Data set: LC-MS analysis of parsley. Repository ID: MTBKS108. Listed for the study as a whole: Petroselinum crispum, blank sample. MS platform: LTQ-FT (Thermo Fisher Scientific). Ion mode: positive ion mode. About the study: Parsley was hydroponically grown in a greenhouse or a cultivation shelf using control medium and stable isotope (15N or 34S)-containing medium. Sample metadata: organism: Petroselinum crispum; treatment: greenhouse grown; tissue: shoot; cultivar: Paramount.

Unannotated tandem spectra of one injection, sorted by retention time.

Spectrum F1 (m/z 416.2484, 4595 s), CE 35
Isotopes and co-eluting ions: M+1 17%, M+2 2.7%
399.2052   649
382.1409   999
381.4435   420
371.0448   291
355.3676   103
333.1354   120
329.0879   137
323.3073   103
286.9551   122
253.1553   169
252.1512   113
223.1427   91
220.2538   99
217.1862   91

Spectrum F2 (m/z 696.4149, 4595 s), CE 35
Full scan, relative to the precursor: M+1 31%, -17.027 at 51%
679.3351   232
678.6072   999
677.3760   340
657.2574   276
594.4857   349
580.2805   325
564.7617   423
564.0423   330
549.3394   226
502.3181   265
499.2720   375
463.9061   226
431.1451   280
424.9364   233

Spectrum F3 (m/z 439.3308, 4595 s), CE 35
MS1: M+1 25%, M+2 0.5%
423.2223   999
409.3996   119
405.1572   171
395.3561   210
381.3954   157
367.3008   404
329.9609   196
311.0907   179
307.1659   185
295.0766   168
268.9601   135
266.8619   112
253.0390   148
222.2329   373

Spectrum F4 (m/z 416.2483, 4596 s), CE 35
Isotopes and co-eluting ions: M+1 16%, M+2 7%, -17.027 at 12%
400.2476   221
399.2976   626
397.7458   222
388.9685   289
387.4171   162
382.1393   999
376.0751   157
357.2302   228
347.3423   284
343.3087   126
327.2459   221
280.8173   125
173.1236   114
153.0364   230

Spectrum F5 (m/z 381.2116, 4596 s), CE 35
367.1931   44
364.1743   33
363.2310   999
338.9903   54
335.2507   53
323.1208   41
321.3310   103
266.9608   69
251.0272   111
250.2607   34
223.1925   54
193.0712   84
147.0702   60
137.0504   30

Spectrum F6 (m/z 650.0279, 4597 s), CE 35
632.3929   292
631.3348   999
604.4252   398
603.1588   579
591.4619   166
590.7290   171
515.5460   145
486.4221   143
477.8718   134
475.1166   218
396.1758   569
350.0948   295
271.1120   490
239.2617   145

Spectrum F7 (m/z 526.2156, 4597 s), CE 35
509.2204   449
507.4874   999
487.3820   651
472.5035   576
467.3826   910
464.4037   454
436.1475   580
416.8216   481
383.0544   625
372.8589   438
355.0240   554
354.2041   493
350.2867   784
288.3459   441

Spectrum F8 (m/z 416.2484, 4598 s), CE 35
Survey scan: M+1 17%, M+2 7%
398.9306   937
382.1560   999
380.2773   193
361.2528   230
357.3487   369
339.2691   130
329.3744   227
323.2868   118
318.8530   119
300.7203   208
291.3161   165
287.7490   146
271.1830   260
269.0419   137

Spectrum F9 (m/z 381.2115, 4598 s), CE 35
363.1470   999
335.0880   108
323.3518   81
322.7194   59
321.1459   37
309.2466   46
306.9735   66
293.1704   65
281.2053   43
278.8053   41
267.1353   65
250.9608   161
222.9848   44
123.0559   41

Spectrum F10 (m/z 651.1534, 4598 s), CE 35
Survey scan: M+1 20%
632.3237   16
604.3093   13
565.1116   45
519.1557   667
501.1364   13
475.1666   29
433.1569   49
403.1792   20
271.1036   999

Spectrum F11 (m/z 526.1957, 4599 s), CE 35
508.4682   692
507.3732   999
494.9890   180
494.2888   525
488.8488   474
482.5118   538
465.2919   219
463.0789   439
437.2285   206
425.0472   281
380.3999   192
305.2365   270
265.1728   242
249.2657   327

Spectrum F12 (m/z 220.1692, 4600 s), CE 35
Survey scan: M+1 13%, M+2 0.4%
121.9535   999
104.9343   243

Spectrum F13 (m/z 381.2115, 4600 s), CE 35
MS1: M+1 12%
364.2370   44
363.3080   999
362.0328   44
351.1897   23
323.3694   48
321.3250   83
317.2932   26
307.1233   46
293.1703   27
287.2607   33
267.1826   43
251.0341   183
195.0144   41
122.9216   26

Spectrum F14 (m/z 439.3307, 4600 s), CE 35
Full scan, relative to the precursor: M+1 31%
423.2628   389
411.4383   143
399.2189   106
383.2112   138
367.1650   139
353.3594   84
343.3756   64
310.9613   87
269.0394   81
253.2047   118
222.2556   582
221.2569   999
220.1972   401
195.1277   82

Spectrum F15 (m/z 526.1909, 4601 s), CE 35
509.2531   448
508.2972   999
484.9732   292
480.2033   461
466.4004   629
412.2136   268
365.2555   446
357.3170   259
340.2408   261
335.9686   405
327.2708   286
307.3035   269
297.1790   292
274.0487   260

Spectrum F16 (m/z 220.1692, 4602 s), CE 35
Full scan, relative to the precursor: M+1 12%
121.9681   999
104.9392   228

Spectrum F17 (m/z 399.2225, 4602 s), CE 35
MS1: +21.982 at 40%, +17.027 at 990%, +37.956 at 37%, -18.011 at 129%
381.2075   999
369.6979   121
368.1435   122
363.1747   113
361.9630   189
355.1890   282
352.4373   156
326.0083   118
311.1902   382
251.0490   125
225.0392   138
196.1671   115
180.2235   143
164.0659   116

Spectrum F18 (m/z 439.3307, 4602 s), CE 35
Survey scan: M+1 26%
423.2942   528
395.4309   101
383.2279   151
367.1577   202
365.2347   78
353.3678   92
341.2246   63
327.2995   57
311.0883   117
242.8997   66
222.2125   383
221.2268   999
220.1221   573
192.9894   80

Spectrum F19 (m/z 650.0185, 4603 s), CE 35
632.4916   196
631.3365   757
626.5896   159
612.8483   140
603.2419   777
593.3992   143
591.2501   273
543.5054   136
437.3152   138
349.9877   176
275.1788   140
271.1006   999
266.2265   139
209.1842   138

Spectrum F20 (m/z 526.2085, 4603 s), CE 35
508.2701   597
507.3060   999
479.2227   588
478.4373   293
438.3869   525
419.3372   398
351.1226   399
342.3237   320
308.1393   500
307.1133   929
304.0231   519
297.1518   910
236.0888   328
197.2287   298

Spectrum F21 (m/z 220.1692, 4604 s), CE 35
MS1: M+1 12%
121.9794   999
105.0225   227

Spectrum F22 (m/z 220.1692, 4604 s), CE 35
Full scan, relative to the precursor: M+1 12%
123.0046   999
122.0123   769
105.9427   251
104.9270   197

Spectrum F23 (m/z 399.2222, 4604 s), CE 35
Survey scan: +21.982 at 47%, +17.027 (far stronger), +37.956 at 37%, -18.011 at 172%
381.1530   999
376.2330   122
371.3496   130
341.2215   150
340.2173   209
339.3018   184
337.3419   312
324.8522   410
320.8528   126
314.8915   187
266.9380   218
255.2264   300
250.7485   166
239.1788   162

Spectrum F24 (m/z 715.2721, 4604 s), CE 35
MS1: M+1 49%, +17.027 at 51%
698.2099   178
697.4920   999
679.6183   283
672.5154   307
671.6163   194
655.3840   186
543.3960   193
502.9498   245
389.3409   333
349.3669   374
346.1599   250
323.2111   407
290.1333   200
210.2243   201

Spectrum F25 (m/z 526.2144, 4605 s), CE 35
508.2593   974
507.4382   759
480.0037   359
477.8652   830
470.2960   529
469.5161   359
409.1972   446
327.2067   389
307.1350   876
294.9956   700
237.0617   688
224.1409   333
180.9511   999
161.1346   332

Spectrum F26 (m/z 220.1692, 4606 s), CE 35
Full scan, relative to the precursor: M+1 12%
122.9597   999
121.9723   770
105.9510   235
104.9326   197

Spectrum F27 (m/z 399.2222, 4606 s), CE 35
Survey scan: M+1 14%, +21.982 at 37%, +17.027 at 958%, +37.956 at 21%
381.1446   999
370.8813   186
363.0971   291
353.4366   154
339.3928   340
316.2599   163
311.3690   507
310.7048   156
301.2580   357
255.1390   213
247.3132   262
235.1164   280
181.1504   194
166.9811   142

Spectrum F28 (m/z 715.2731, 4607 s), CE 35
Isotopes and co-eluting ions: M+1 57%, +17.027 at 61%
697.6917   241
697.0778   999
682.9773   273
668.1763   272
583.3595   276
568.0267   337
480.8476   261
467.5138   269
461.4269   307
423.3420   308
374.2731   231
348.2724   240
327.2817   446
243.2424   368

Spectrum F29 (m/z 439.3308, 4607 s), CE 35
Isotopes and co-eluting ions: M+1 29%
422.3658   31
421.4275   70
393.2757   42
381.3792   39
379.0766   22
377.4020   22
367.3689   22
351.2108   18
349.2496   34
307.1641   26
283.1672   24
276.9091   18
220.1020   999
191.0003   21

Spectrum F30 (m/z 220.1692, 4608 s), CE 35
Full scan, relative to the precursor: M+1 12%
122.9949   999
121.9859   715
106.0639   231
104.9304   202

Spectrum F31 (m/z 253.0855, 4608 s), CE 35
238.0049   163
235.0953   131
225.1629   122
217.1275   49
211.1934   30
206.7953   54
197.1346   50
185.1204   43
178.9564   35
167.0654   39
164.9678   69
151.0323   999
129.0209   134
103.0149   43

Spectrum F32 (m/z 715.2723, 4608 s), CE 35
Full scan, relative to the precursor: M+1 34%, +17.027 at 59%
698.5576   570
696.0638   554
678.8318   564
657.4188   293
655.8804   335
653.3111   384
601.3903   383
599.1524   460
581.3101   999
551.0569   405
524.1984   289
467.2299   738
398.8796   344
325.8802   287

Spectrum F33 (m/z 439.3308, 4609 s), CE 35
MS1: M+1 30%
421.2508   148
411.2758   13
394.0679   15
393.1319   22
379.1494   20
377.7600   16
351.2071   29
339.3416   16
306.9561   40
267.1454   16
251.1915   13
220.2079   999
203.9238   23
193.0693   18

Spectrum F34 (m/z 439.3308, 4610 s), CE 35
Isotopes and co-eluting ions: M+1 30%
423.5209   236
421.9842   442
404.3464   132
394.0756   113
382.1854   105
380.2794   94
338.2807   112
299.2874   180
283.1004   155
249.8501   179
221.2385   999
220.2316   331
209.1299   94
174.0606   120

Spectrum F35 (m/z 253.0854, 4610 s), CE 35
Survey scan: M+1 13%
238.1494   180
235.1634   146
225.0809   124
217.1991   64
211.1794   28
207.1248   42
197.0920   120
179.0258   37
166.9461   59
165.0774   79
151.9588   51
151.0243   999
128.9772   112
95.0740   39

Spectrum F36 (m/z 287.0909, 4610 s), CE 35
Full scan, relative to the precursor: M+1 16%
215.0522   15
204.0383   228
203.0051   999
202.0968   56
201.0393   30

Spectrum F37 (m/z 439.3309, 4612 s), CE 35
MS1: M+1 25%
423.1938   200
422.1026   999
417.2912   100
405.1939   82
404.3714   197
393.7824   119
392.0691   83
380.3078   277
343.0634   169
324.0712   123
308.1823   175
299.3313   754
195.0828   75
145.1656   105

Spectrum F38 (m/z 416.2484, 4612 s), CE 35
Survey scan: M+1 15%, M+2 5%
400.7902   203
399.9921   221
387.3481   46
383.0670   999
382.4009   184
381.0307   72
372.3335   41
369.0513   30
354.2969   34
334.2783   34
321.8379   27
239.2069   29
213.9786   63
201.0847   31

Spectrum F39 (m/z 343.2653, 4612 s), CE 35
325.1896   999
314.3874   15
307.2516   49
269.1073   10
247.2348   15

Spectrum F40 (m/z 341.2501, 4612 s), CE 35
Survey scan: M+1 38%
323.2531   999
305.2374   46
299.1437   15
247.2461   54
245.2187   19
217.1594   18
203.1071   15
160.9401   18
149.1436   22
146.9445   31
135.0029   32
122.9362   16
121.0503   39
109.0019   18

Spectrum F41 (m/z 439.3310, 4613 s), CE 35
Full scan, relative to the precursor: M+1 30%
423.1503   321
422.3365   683
396.2386   202
375.9923   99
340.3852   175
299.3132   999
271.2533   117
268.2908   108
255.7274   95
250.9471   214
223.9954   89
221.1539   375
220.2633   434
164.1907   95

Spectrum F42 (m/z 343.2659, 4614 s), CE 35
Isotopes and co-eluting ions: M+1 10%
325.2101   999
314.3536   23
307.1506   32

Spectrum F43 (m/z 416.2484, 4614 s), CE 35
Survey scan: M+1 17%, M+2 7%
401.0974   149
400.3942   272
399.4176   130
387.1711   41
382.8755   999
382.0965   197
381.0781   39
372.1756   112
369.2540   44
358.2617   81
354.9798   69
334.1585   55
330.1532   49
298.0873   46

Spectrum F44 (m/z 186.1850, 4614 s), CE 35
144.1701   52
115.9918   999
98.9955   15
88.0573   97
74.0046   27
70.9287   41

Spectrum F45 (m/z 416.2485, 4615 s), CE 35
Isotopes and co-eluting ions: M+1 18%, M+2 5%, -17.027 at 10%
398.9008   103
398.2056   125
397.3108   40
381.0029   999
380.1434   103
338.7080   26
309.2031   48
250.9887   33

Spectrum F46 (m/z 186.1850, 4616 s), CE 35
144.0430   52
115.9853   999
98.9721   17
88.0293   97
73.9070   22
70.9782   47

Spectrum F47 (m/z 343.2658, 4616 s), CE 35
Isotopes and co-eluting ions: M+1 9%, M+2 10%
325.2025   999
314.3626   16
307.1944   32

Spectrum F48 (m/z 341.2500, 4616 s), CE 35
323.1931   999
305.2849   39
299.2111   17
247.2234   60
217.1136   14
189.0050   21
187.0070   17
175.1044   16
161.0757   16
149.0503   26
147.0337   27
135.0172   28
123.0932   14
120.9944   36

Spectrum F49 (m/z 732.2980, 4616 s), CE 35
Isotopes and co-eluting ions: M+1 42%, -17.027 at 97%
714.3907   822
700.3019   939
696.5074   759
691.1508   553
657.4138   478
617.0745   999
599.3217   463
538.0526   355
467.1818   390
445.4808   422
378.1498   985
370.3250   403
367.4143   407
358.0078   376

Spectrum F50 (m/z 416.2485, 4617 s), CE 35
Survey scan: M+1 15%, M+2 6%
398.9009   109
398.2240   127
397.2530   28
380.8463   999
380.1086   92
375.0630   14
367.1788   17
339.1299   22
338.3123   11
309.0974   23
251.0913   25

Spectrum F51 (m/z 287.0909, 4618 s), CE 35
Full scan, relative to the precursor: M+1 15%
215.1241   12
202.9901   999
202.1229   50
201.0180   25

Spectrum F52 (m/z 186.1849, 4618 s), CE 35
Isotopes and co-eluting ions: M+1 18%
144.0241   49
115.9770   999
98.9656   15
88.0524   107
73.9808   29
70.9390   33

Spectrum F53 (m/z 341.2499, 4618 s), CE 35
323.2169   999
305.2038   28
295.2219   19
247.2715   32
217.1433   14
173.1434   14
161.0224   20
157.1233   13
149.0832   24
147.0238   16
142.9931   12
135.0740   30
120.9735   27
109.0190   15

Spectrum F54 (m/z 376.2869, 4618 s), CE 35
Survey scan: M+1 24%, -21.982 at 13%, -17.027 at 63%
358.1841   999
341.0204   330
335.3984   236
330.2766   213
287.1644   488
276.1327   214
263.3315   322
258.1902   278
181.1150   234
179.0936   438
172.8907   200
167.1705   277
161.0322   271
157.1844   206

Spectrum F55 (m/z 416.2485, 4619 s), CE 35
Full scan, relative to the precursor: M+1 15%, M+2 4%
399.1318   70
398.4496   252
397.3114   75
381.0854   999
380.4196   289
378.8163   13
338.8499   40
309.0776   58
297.3063   11
251.0166   29
190.8626   11

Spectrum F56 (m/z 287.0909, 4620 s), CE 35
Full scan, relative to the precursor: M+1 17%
215.0988   15
203.0151   999
202.1467   52
200.9991   29

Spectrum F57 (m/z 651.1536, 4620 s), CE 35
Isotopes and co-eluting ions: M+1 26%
633.1008   22
565.1189   66
519.1046   557
501.0466   11
475.0523   22
433.0145   41
403.2119   24
271.1668   999

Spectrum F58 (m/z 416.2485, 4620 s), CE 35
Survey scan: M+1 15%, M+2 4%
408.0981   45
400.1794   27
399.3146   516
381.9388   999
381.1646   158
371.2078   45
343.2700   71
339.8548   65
333.2225   54
329.2056   32
303.2314   32
273.0822   42
227.1939   36
213.0436   34

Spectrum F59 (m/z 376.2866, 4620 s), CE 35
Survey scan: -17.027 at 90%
359.1165   437
358.1854   999
348.3432   409
341.1252   147
340.3613   205
332.3332   163
325.3113   142
318.7932   222
316.2421   143
287.2244   516
238.2678   166
203.1452   140
194.2433   165
169.2006   335

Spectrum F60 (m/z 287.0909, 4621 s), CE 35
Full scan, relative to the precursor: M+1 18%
215.0127   14
202.9454   999
201.0051   26

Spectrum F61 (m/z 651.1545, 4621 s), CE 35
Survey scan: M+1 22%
633.1736   12
606.7717   13
565.1018   56
519.1687   588
501.2670   14
475.0877   24
433.1689   44
403.1965   38
271.1245   999

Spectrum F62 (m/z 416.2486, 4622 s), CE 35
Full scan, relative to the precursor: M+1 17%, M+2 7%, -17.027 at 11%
399.3458   719
398.0388   56
389.3545   54
381.9402   999
381.2797   301
373.4566   57
371.2533   80
357.3199   107
344.9547   49
339.9517   79
287.0248   44
252.1193   43
241.2832   45
196.9256   45

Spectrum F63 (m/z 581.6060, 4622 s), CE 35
564.1568   380
563.4081   999
540.0486   180
537.1253   200
523.1558   250
520.9614   367
508.3491   199
449.3285   298
423.3863   234
417.3519   185
395.0729   182
353.3563   161
295.2255   196
286.9077   667

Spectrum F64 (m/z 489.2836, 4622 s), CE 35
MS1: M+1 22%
471.3191   801
453.2281   50
443.3002   44
325.2943   999
307.3229   132
289.3065   265
271.2124   28
269.1010   25
251.2072   344
235.2305   52
233.2334   234
221.1500   269
215.1028   216
146.8858   207

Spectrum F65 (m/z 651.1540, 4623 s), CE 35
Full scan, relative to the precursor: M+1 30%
632.8610   22
565.0336   45
519.1269   619
483.0837   11
475.0698   31
433.1585   53
403.2870   12
313.2020   11
271.0648   999

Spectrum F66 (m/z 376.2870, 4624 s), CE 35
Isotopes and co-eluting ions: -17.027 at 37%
359.2152   297
358.3600   434
345.0872   93
341.1336   245
331.7197   121
318.2224   89
313.2522   101
287.1419   332
281.1100   72
255.1849   999
215.2202   85
193.1461   78
186.9887   76
169.1292   79

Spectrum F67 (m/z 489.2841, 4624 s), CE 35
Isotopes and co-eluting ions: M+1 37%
471.3953   642
470.7768   44
453.3827   44
325.2424   999
307.2411   140
289.2971   181
269.1632   57
251.1362   284
233.1791   168
221.1094   263
215.2189   223
187.1738   29
164.9849   29
147.0371   295

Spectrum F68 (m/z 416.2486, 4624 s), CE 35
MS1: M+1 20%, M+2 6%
408.9555   73
400.1757   190
399.2113   746
382.1291   999
381.3940   423
371.1845   119
330.8077   101
329.2797   123
310.1067   71
305.3799   60
256.1862   63
254.9561   111
249.9491   85
245.1077   66

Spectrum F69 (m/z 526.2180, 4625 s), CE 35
509.2202   970
508.5241   999
507.5439   482
491.0663   201
466.0512   705
459.6556   244
454.3578   236
444.0066   476
426.1920   427
416.5114   565
368.4085   375
350.6553   418
335.1607   249
192.0399   462

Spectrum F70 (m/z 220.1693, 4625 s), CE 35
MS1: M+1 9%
192.0584   11
121.9717   999
104.9639   257

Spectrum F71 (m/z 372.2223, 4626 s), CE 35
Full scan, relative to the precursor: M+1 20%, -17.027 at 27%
356.1271   26
355.2976   123
354.2797   398
353.1367   44
342.2054   25
326.8456   37
325.7354   48
310.2350   23
302.3384   39
285.2112   25
283.3321   999
267.1278   28
175.9561   25
168.1075   25

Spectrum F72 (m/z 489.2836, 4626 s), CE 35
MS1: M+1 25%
471.2772   744
453.3717   61
325.3332   999
307.3023   91
289.1554   195
269.2000   42
251.2080   269
235.1390   24
233.1439   212
221.1070   234
215.2274   235
194.9299   25
187.1657   39
147.0053   225

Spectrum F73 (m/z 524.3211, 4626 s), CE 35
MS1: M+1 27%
506.2397   999
489.4808   285
488.8679   676
478.1922   677
466.4187   326
465.5201   307
464.3389   293
455.9348   334
439.4451   468
435.3004   350
359.0251   501
352.1552   308
322.2605   593
165.1143   331

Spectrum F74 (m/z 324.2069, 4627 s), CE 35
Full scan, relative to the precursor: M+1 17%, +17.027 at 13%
306.2341   11
268.1508   999
212.1581   30

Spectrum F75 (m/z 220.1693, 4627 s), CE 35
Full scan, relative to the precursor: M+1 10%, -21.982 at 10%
192.1084   12
121.9773   999
104.9320   247

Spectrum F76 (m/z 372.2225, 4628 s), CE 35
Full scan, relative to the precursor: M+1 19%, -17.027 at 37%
363.6752   98
357.2678   92
356.4071   119
355.1325   493
354.2146   999
341.0504   96
337.0637   286
323.1196   125
309.2245   100
296.3611   86
282.7703   410
267.2097   108
262.9509   134
222.1042   130

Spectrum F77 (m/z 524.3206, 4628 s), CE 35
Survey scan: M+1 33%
513.9017   264
507.3011   334
506.2939   999
489.2625   373
474.4294   781
466.2373   426
462.5085   288
443.1063   445
436.4614   275
424.4981   315
390.4260   256
382.3714   426
325.2210   275
265.1312   296

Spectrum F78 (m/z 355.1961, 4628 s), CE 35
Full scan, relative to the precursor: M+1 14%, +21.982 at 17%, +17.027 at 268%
338.3466   22
337.3842   999
332.2014   68
330.9897   75
323.1886   21
319.1549   44
314.1196   227
313.1480   183
309.1430   48
295.3040   51
267.1327   139
225.1947   36
223.1696   50
183.0748   23

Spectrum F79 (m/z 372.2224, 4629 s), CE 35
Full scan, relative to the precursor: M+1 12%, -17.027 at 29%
363.2509   193
356.0701   87
355.1596   357
354.3652   999
342.2075   91
330.6758   114
323.2523   123
314.2650   173
310.9258   98
309.2576   184
297.6857   67
295.1108   79
271.1262   96
206.0443   98

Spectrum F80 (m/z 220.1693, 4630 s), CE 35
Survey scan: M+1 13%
192.0975   17
121.9894   999
104.9243   230

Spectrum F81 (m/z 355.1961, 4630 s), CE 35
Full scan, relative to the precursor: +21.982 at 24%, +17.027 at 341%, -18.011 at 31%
346.1474   64
336.7955   999
332.0926   211
331.0259   456
329.7975   54
323.0406   112
314.1142   442
313.1501   491
309.2580   125
295.0342   85
269.2997   93
267.0912   198
261.1747   71
223.0451   100

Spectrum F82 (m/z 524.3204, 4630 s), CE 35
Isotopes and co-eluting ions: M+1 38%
507.2910   198
506.4144   856
492.5502   138
489.2247   999
488.2448   318
462.7074   148
450.3664   186
423.3359   215
410.2597   133
395.0881   211
365.3580   140
309.2993   185
307.3247   264
267.0161   135

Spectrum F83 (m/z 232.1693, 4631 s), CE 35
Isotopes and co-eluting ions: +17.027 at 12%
214.0014   16
190.1635   15
147.9774   179
127.9574   23
121.9909   999
104.9292   621
85.0008   37

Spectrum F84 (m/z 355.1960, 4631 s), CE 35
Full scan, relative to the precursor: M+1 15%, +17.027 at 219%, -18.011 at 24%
337.2945   999
336.2454   148
331.9217   94
330.7536   45
326.3145   160
325.4029   22
314.0769   171
313.1784   220
295.2421   55
284.9897   28
267.1017   75
237.2438   23
225.1052   18
136.9316   51

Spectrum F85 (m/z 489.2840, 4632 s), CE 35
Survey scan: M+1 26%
472.2991   999
326.2202   777
325.1839   347
290.3637   135
289.2438   163
252.2007   178
251.0928   130
233.1886   87
222.0422   117
221.1014   165
216.2416   106
215.1788   132
148.0314   99
147.0840   205

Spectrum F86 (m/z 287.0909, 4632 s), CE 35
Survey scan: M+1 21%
270.1599   12
215.9696   10
215.0919   15
204.0122   494
202.9937   999
202.1341   71
201.0495   37

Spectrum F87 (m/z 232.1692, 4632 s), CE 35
213.9715   14
147.9693   198
128.0636   30
121.9766   999
105.0049   598
84.9548   42
83.0041   11

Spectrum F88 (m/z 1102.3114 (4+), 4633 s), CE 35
1990.6368   250
1735.0167   561
1725.1595   256
1581.1129   319
1487.8561   230
1425.2009   411
1376.5792   668
1357.4133   346
1177.6278   445
1168.7551   259
1069.2731   999
1064.9658   762
1032.6381   265
1027.9852   253

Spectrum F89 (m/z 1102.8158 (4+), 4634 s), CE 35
1827.8137   239
1808.0856   205
1735.1278   202
1678.4879   155
1593.3492   195
1584.3208   153
1200.1643   142
1177.5424   186
1157.0713   598
1069.3430   999
1064.6440   162
1060.4441   327
940.5544   386
938.4479   179

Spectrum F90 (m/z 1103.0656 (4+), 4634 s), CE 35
1852.2268   159
1735.3888   308
1425.5901   265
1413.6351   215
1405.1372   145
1376.2677   541
1370.6698   356
1234.8113   127
1229.3323   163
1177.5288   226
1157.3470   146
1069.2932   389
1064.8547   999
1034.2412   158

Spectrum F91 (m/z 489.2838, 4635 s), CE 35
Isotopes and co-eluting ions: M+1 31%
472.3122   999
326.3553   874
325.2745   394
308.2314   74
290.2234   153
252.3025   145
251.0127   133
234.2482   119
222.0782   84
221.1680   173
216.2068   124
215.1940   116
147.9535   88
146.9170   193
